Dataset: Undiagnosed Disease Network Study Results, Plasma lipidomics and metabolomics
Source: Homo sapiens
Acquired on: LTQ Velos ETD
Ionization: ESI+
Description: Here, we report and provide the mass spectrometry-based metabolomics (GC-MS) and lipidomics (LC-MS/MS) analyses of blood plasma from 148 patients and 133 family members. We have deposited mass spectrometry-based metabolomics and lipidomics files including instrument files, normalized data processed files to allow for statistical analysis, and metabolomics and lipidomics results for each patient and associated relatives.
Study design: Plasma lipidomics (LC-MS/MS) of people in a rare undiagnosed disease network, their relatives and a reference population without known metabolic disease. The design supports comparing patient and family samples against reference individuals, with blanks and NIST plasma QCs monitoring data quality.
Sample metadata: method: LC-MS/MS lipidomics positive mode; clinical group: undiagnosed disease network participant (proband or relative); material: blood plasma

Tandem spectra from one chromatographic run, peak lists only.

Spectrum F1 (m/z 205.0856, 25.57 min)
104.110  10.06; 105.135  8.19; 149.000  100.00;
164.038  26.42

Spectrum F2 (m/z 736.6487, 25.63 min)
437.305  13.96; 463.306  24.95; 519.470  3.13;
549.443  6.61; 577.481  100.00; 701.453  14.58;
719.547  11.82

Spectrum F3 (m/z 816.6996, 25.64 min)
517.375  6.17; 518.382  13.92; 519.409  20.45;
520.388  17.30; 521.378  19.19; 598.464  14.07;
599.436  24.28; 600.476  3.30; 601.455  3.92;
675.571  3.07; 781.545  12.18; 798.871  10.70;
799.615  100.00; 800.542  5.60

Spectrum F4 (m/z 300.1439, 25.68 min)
96.953  33.40; 122.949  69.97; 125.045  62.94;
135.903  7.28; 150.010  15.23; 151.995  8.20;
161.179  25.15; 167.079  15.71; 168.096  15.31;
182.030  12.68; 185.198  9.53; 194.122  18.84;
213.185  42.99; 222.130  21.70; 226.047  42.50;
236.039  14.58; 240.008  34.50; 242.741  28.39;
243.925  22.84; 257.062  15.75; 264.042  22.55;
282.091  100.00; 283.145  97.36

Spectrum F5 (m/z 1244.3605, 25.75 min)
645.342  6.65; 917.475  7.29; 1038.855  19.45;
1141.833  39.53; 1158.784  38.39; 1182.378  5.37;
1192.945  11.75; 1208.435  11.85; 1209.224  12.92;
1210.012  15.19; 1224.918  15.68; 1225.738  44.30;
1226.846  100.00

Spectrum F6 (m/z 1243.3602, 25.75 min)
746.579  5.13; 795.616  6.34; 893.800  8.88;
990.621  5.74; 1109.205  5.70; 1110.895  4.70;
1112.169  3.63; 1123.125  7.30; 1153.707  4.06;
1154.324  11.18; 1174.544  9.22; 1183.360  17.35;
1185.906  4.56; 1190.086  3.36; 1193.213  5.58;
1208.858  3.77; 1224.980  100.00; 1225.787  51.25;
1226.745  4.38

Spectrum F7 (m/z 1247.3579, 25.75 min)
804.190  31.15; 1187.097  8.06; 1191.015  8.07;
1199.831  100.00; 1212.544  43.73; 1229.738  52.86

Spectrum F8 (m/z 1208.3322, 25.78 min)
281.016  87.28; 282.053  68.53; 282.953  54.24;
325.036  39.84; 327.051  30.52; 341.006  37.51;
342.009  67.96; 343.009  51.96; 344.008  45.47;
345.002  18.74; 355.048  51.23; 355.991  52.41;
356.989  100.00; 358.012  56.54; 359.040  41.15;
429.057  64.92; 430.141  67.75; 431.056  95.60;
431.998  91.31; 433.114  64.82; 504.085  44.97;
505.117  60.16; 506.057  67.85; 507.028  24.83;
508.057  22.13; 1146.098  23.05; 1189.720  18.64;
1190.996  24.79

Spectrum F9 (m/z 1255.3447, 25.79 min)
477.185  14.52; 583.461  26.70; 701.716  20.20;
838.693  24.05; 908.909  19.14; 921.397  28.62;
971.684  14.52; 1022.940  27.71; 1050.874  21.36;
1081.020  22.65; 1119.271  19.10; 1123.766  14.53;
1138.935  30.34; 1192.269  16.99; 1194.408  32.63;
1195.672  25.61; 1197.914  33.66; 1208.849  51.66;
1212.441  27.00; 1214.704  52.68; 1218.585  61.84;
1219.974  30.48; 1222.691  14.48; 1224.679  48.64;
1225.764  24.25; 1237.005  100.00; 1237.875  30.39;
1238.844  37.09

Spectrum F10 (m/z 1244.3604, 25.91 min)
511.195  4.84; 568.436  4.44; 643.342  3.47;
674.588  3.46; 832.753  4.37; 849.284  14.31;
897.789  8.52; 910.552  9.85; 1064.802  4.83;
1071.732  3.68; 1092.271  3.30; 1113.149  5.00;
1134.287  6.14; 1185.740  5.44; 1187.162  8.90;
1188.132  13.92; 1199.053  3.77; 1203.580  6.36;
1209.242  11.60; 1226.996  100.00; 1227.924  50.39

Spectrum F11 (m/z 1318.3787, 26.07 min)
682.580  48.29; 803.763  58.35; 881.022  51.42;
981.005  17.70; 1237.113  11.93; 1271.966  66.75;
1275.816  8.53; 1284.288  21.61; 1302.118  10.46;
1302.803  100.00

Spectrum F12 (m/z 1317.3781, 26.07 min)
490.407  6.50; 566.033  22.10; 715.867  52.46;
847.557  8.30; 853.545  9.87; 855.295  14.99;
879.614  31.96; 897.552  16.16; 927.889  32.27;
951.844  44.71; 1008.929  19.56; 1036.989  9.02;
1048.521  33.67; 1132.697  56.30; 1172.764  10.58;
1184.884  16.06; 1185.644  53.22; 1196.764  11.72;
1200.982  21.49; 1222.122  12.18; 1255.296  27.52;
1256.096  25.56; 1276.294  6.21; 1278.968  23.45;
1298.899  100.00; 1299.950  84.06

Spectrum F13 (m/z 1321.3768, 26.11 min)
417.330  59.16; 690.196  13.41; 784.895  98.77;
842.669  44.93; 900.590  56.43; 1041.564  28.04;
1103.561  37.67; 1125.635  7.70; 1152.847  20.09;
1184.720  69.69; 1201.980  44.52; 1207.261  30.42;
1234.292  21.26; 1258.475  51.63; 1263.370  36.06;
1272.807  23.63; 1276.571  14.56; 1302.889  100.00;
1303.956  41.50; 1305.162  25.90

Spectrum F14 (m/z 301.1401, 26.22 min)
77.022  11.22; 109.118  16.02; 122.994  37.15;
137.063  8.74; 140.116  7.36; 149.046  16.76;
163.107  21.80; 173.173  33.02; 175.186  23.81;
180.810  11.90; 184.187  5.90; 186.806  29.43;
189.046  30.06; 196.990  20.55; 205.168  12.05;
208.161  8.55; 213.070  60.33; 219.223  18.98;
222.027  7.55; 239.266  10.11; 240.176  100.00;
245.120  36.27; 255.120  17.64; 257.192  8.12;
259.141  65.79; 271.298  20.45; 283.241  98.88;
284.126  87.89

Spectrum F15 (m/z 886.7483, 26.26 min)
575.478  100.00; 577.508  11.66; 613.469  5.33;
851.673  6.61; 869.053  8.82; 869.722  45.26

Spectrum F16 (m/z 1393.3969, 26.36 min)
456.410  12.62; 947.728  83.67; 962.863  12.35;
965.860  85.45; 989.641  8.21; 1021.877  14.35;
1092.119  69.76; 1298.252  36.18; 1333.228  100.00;
1357.550  13.45; 1376.053  92.30

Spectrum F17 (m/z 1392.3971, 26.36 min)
288.334  12.01; 533.135  87.17; 899.546  51.14;
940.619  31.25; 973.623  37.49; 1061.967  33.18;
1110.549  17.08; 1119.961  10.89; 1288.830  14.37;
1292.003  18.66; 1310.900  10.12; 1314.581  39.13;
1332.014  58.75; 1333.177  33.21; 1356.889  24.66;
1374.312  100.00; 1375.227  23.91; 1390.863  57.73

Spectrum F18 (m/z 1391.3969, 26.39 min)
425.487  11.21; 613.633  13.60; 739.405  7.99;
740.175  10.46; 745.004  8.43; 868.995  8.32;
1120.366  9.17; 1137.876  11.65; 1165.196  6.99;
1196.339  14.31; 1201.210  13.40; 1242.275  8.33;
1273.107  13.41; 1296.162  34.03; 1323.356  9.46;
1326.233  45.60; 1327.064  17.32; 1329.291  19.52;
1331.310  20.37; 1341.543  24.34; 1346.990  22.67;
1355.313  11.85; 1356.247  8.63; 1358.525  6.85;
1361.438  12.30; 1372.829  18.10; 1373.989  100.00;
1375.235  14.20

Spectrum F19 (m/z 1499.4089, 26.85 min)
324.861  48.49; 327.035  15.14; 341.189  75.20;
343.057  25.37; 355.117  29.17; 356.091  7.57;
357.202  33.52; 359.770  11.87; 370.172  33.42;
401.039  33.91; 428.956  40.99; 430.035  86.57;
445.270  10.85; 503.155  100.00; 504.212  24.46;
724.538  11.07; 946.891  15.53; 1243.389  5.06;
1245.188  7.67; 1466.058  26.59; 1482.305  38.21

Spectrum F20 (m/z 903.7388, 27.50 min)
327.245  3.31; 573.486  3.12; 577.532  10.72;
579.572  2.97; 580.542  3.54; 597.519  6.87;
599.496  79.25; 600.492  7.63; 619.469  4.09;
621.484  56.88; 622.486  6.41; 623.461  5.46;
625.539  6.88; 647.513  94.09; 648.482  9.31;
649.518  3.79; 885.745  4.55; 903.747  100.00

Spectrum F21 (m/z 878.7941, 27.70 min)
575.453  13.17; 576.485  23.56; 577.511  64.45;
578.514  85.11; 579.518  88.48; 580.514  64.50;
581.552  38.45; 597.444  75.73; 599.455  61.87;
601.507  13.15; 602.482  18.71; 603.500  56.54;
604.534  83.11; 605.527  68.60; 606.547  8.33;
607.553  4.63; 623.484  89.70; 625.535  5.66;
843.729  13.04; 861.689  100.00

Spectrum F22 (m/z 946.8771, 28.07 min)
203.110  6.56; 291.096  9.42; 368.170  14.33;
369.310  6.83; 411.394  11.94; 472.407  15.81;
577.543  20.57; 578.552  13.73; 597.554  16.31;
605.198  8.48; 648.121  16.77; 649.948  9.54;
650.864  7.42; 663.384  42.70; 664.505  27.34;
665.447  100.00; 675.589  12.87; 676.909  19.89;
699.729  15.55; 745.794  10.22; 788.956  7.08;
794.850  11.21; 823.376  10.74; 841.906  9.92;
887.052  29.37; 911.993  11.82; 928.893  50.00;
946.886  67.29

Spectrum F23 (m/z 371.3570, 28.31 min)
135.091  38.89; 136.070  34.91; 147.173  27.93;
148.123  32.93; 149.094  30.57; 150.107  25.78;
161.050  33.03; 162.077  50.29; 175.102  25.24;
176.164  33.01; 189.190  28.39; 190.141  47.34;
204.181  39.65; 216.178  55.18; 220.236  25.10;
230.249  27.73; 234.250  49.56; 243.282  34.89;
244.257  100.00; 245.248  53.81; 248.250  27.08;
258.223  50.49; 259.257  49.12; 260.310  56.54;
274.298  38.67; 287.319  27.54; 288.312  55.76;
289.293  49.07

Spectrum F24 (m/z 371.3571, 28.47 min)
135.027  36.35; 136.024  41.33; 147.073  35.45;
148.062  45.53; 149.069  39.75; 161.072  50.88;
162.097  56.64; 163.037  31.84; 176.096  36.87;
190.107  43.85; 203.158  29.59; 204.126  53.86;
216.155  51.03; 217.167  31.62; 230.117  42.99;
234.180  61.72; 235.188  39.38; 244.160  100.00;
245.209  70.95; 248.276  38.94; 258.284  48.39;
259.213  57.18; 260.203  67.48; 261.188  39.45;
274.208  53.52; 275.234  38.89; 288.223  50.98;
289.232  53.52

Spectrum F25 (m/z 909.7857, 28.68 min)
599.457  4.59; 603.483  8.99; 605.525  14.05;
606.514  4.01; 607.524  3.26; 625.471  83.06;
626.539  14.14; 627.510  100.00; 628.500  13.67;
629.483  9.12; 653.523  9.49; 909.781  69.68

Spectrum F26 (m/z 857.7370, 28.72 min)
151.075  13.01; 165.091  100.00; 175.075  27.81;
177.091  13.79; 179.107  42.82; 189.091  8.98;
191.107  7.01; 203.107  4.74; 205.122  8.09;
217.122  4.55; 219.138  7.84; 325.144  4.22;
415.358  3.69; 441.373  56.49; 443.389  18.19;
579.534  3.63; 591.441  13.40; 601.518  3.08

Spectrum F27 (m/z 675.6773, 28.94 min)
305.256  82.18; 306.287  100.00; 307.271  43.58;
369.374  11.08; 370.338  4.53; 657.725  7.97

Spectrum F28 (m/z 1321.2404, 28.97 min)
669.432  9.66; 937.470  14.64; 1016.816  20.68;
1046.814  23.19; 1059.172  6.80; 1081.233  9.45;
1082.310  11.73; 1109.132  22.43; 1124.641  7.39;
1146.793  14.49; 1149.183  11.31; 1188.540  17.33;
1260.918  23.08; 1263.041  35.97; 1267.134  15.47;
1269.949  58.40; 1271.891  13.71; 1278.047  39.44;
1281.096  18.01; 1282.881  6.39; 1290.636  3.94;
1291.601  25.49; 1302.139  12.33; 1303.192  100.00

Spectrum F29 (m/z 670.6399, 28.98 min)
233.278  7.87; 295.177  3.20; 303.288  100.00;
304.026  3.20; 325.212  4.78; 335.358  3.07;
339.191  3.11; 345.223  11.44; 369.424  17.85;
370.414  52.93; 371.396  47.75; 429.445  4.95;
465.205  3.71; 467.048  3.47; 490.359  3.45;
516.386  3.88; 555.499  6.70; 593.647  4.48;
611.626  6.60; 613.522  3.92; 617.698  4.82;
621.636  7.18; 624.407  5.24; 625.544  4.64;
635.747  4.68; 652.735  27.51; 653.714  10.42

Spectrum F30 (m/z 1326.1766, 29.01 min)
662.487  31.08; 673.571  28.72; 674.627  7.76;
893.699  8.39; 1095.137  14.93; 1194.054  70.63;
1248.220  16.16; 1265.286  26.92; 1272.813  5.52;
1274.127  15.04; 1280.171  46.80; 1284.933  20.57;
1292.236  26.23; 1296.316  100.00; 1307.125  30.85
